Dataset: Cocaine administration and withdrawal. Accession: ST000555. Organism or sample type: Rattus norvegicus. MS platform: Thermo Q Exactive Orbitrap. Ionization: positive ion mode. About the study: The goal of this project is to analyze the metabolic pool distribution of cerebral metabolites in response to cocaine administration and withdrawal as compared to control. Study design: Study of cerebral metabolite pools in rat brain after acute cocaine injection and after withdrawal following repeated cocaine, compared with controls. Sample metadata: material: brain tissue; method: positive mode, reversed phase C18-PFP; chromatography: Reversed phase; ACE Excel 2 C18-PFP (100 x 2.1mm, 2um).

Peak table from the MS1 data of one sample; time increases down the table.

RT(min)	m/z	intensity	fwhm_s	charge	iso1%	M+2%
6.02	258.8	3.3e4	3	-	-	-
6.02	229.1	3.1e4	5	-	-	-
6.02	424.7	3.1e4	2	-	-	-
6.03	566.3	3.1e4	4	-	-	-
6.06	610.3	1.4e5	14	-	-	-
6.06	607.7	8.0e4	4	-	-	-
6.06	174.3	6.1e4	5	-	-	-
6.06	254.9	4.7e4	7	-	-	-
6.08	101.2	1.1e5	17	-	-	-
6.08	409.1	8.2e4	2	1	43	-
6.08	486.4	5.7e4	2	-	-	-
6.10	375.5	3.2e4	9	-	-	-
6.11	105.0	4.5e4	6	-	-	-
6.11	96.1	3.9e4	4	-	-	-
6.12	413.0	4.4e4	4	-	-	-
6.12	402.2	3.6e4	4	-	-	-
6.12	905.5	3.6e4	10	1	70	-
6.13	728.2	4.9e4	5	-	-	-
6.14	410.9	1.1e5	2	-	-	-
6.14	660.3	1.1e5	4	1	46	-
6.14	393.1	7.8e4	3	-	-	-
6.14	612.3	6.9e4	7	-	-	-
6.14	659.3	5.3e4	5	-	-	-
6.14	662.4	4.2e4	3	1	66	-
6.14	489.3	4.0e4	4	1	33	-
6.14	419.2	3.6e4	8	1	45	-
6.14	654.2	3.5e4	5	-	-	-
6.14	313.1	3.5e4	17	-	-	-
6.14	665.3	3.3e4	4	-	-	-
6.14	727.4	3.2e4	4	-	-	-
6.14	657.5	3.2e4	3	-	-	-
6.14	413.9	3.0e4	3	-	-	-
6.14	412.1	5.5e4	4	-	-	-
6.14	602.4	5.1e4	16	-	-	-
6.14	414.8	4.3e4	4	-	-	-
6.14	595.3	3.4e4	6	-	-	-
6.15	606.3	5.0e4	13	-	-	-
6.15	642.2	4.1e4	5	1	53	-
6.15	686.3	3.2e4	4	-	-	-
6.16	532.1	1.1e5	4	1	48	25
6.16	376.1	4.9e4	15	-	-	-
6.17	314.1	4.1e4	16	-	-	-
6.17	596.3	3.4e4	17	-	-	-
6.17	904.6	4.7e4	7	-	-	-
6.17	104.3	3.9e4	7	-	-	-
6.17	234.0	3.6e4	30	-	-	-
6.17	531.5	3.5e4	3	-	-	-
6.17	88.2	3.2e4	17	-	-	-
6.17	354.9	3.1e4	4	-	-	-
6.20	268.7	1.1e5	15	-	-	-
6.21	423.1	3.8e4	4	-	-	-
6.22	635.8	7.6e4	2	-	-	-
6.22	251.1	7.6e4	11	-	-	-
6.22	300.3	6.5e4	16	-	-	-
6.22	288.8	5.8e4	11	-	-	-
6.22	279.2	4.8e4	21	-	-	-
6.22	605.4	3.9e4	9	-	-	-
6.22	484.2	3.3e4	3	1	38	-
6.22	636.3	1.0e5	6	1	44	-
6.22	282.1	6.9e4	5	-	-	-
6.22	314.5	4.7e4	4	-	-	-
6.22	237.1	3.3e4	12	-	-	-
6.22	300.9	3.1e4	4	-	-	-
6.23	658.2	7.3e4	3	-	-	-
6.23	865.0	3.2e4	3	-	-	-
6.24	155.1	9.2e4	11	-	-	-
6.24	700.1	6.9e4	3	1	46	25
6.24	268.0	5.1e4	4	-	-	-
6.25	684.9	3.1e4	3	1	67	-
6.25	684.0	3.7e4	5	-	-	-
6.27	206.8	1.3e5	2	-	-	-
6.27	212.0	5.5e4	17	-	-	-
6.27	330.8	3.9e4	4	-	-	-
6.27	326.7	3.6e4	2	-	-	-
6.27	208.8	7.9e4	4	-	-	-
6.27	172.2	7.4e4	5	-	-	-
6.27	200.9	6.5e4	20	-	-	-
6.27	174.1	5.5e4	5	-	-	-
6.27	202.1	4.4e4	18	-	-	-
6.27	203.0	4.2e4	12	-	-	-
6.28	116.2	1.1e5	10	-	-	-
6.28	212.5	1.1e5	3	-	-	-
6.28	200.1	4.5e4	14	-	-	-
6.29	297.2	4.2e4	6	-	-	-
6.29	96.1	1.1e5	2	-	-	-
6.29	220.1	5.9e4	8	-	-	-
6.29	294.9	5.6e4	4	-	-	-
6.29	216.2	5.1e4	7	-	-	-
6.29	223.1	3.8e4	26	-	-	-
6.30	221.2	4.6e4	9	-	-	-
6.30	295.9	3.8e4	5	-	-	-
6.31	165.0	1.0e5	22	-	-	-
6.31	193.2	3.2e4	4	-	-	-
6.32	164.1	9.6e4	31	-	-	-
6.32	194.0	8.7e4	13	-	-	-
6.34	188.0	4.2e4	7	-	-	-
6.34	212.8	6.3e4	10	-	-	-
6.37	209.8	9.9e4	34	-	-	-
6.39	224.0	4.5e4	16	-	-	-
6.44	210.9	3.8e4	30	-	-	-
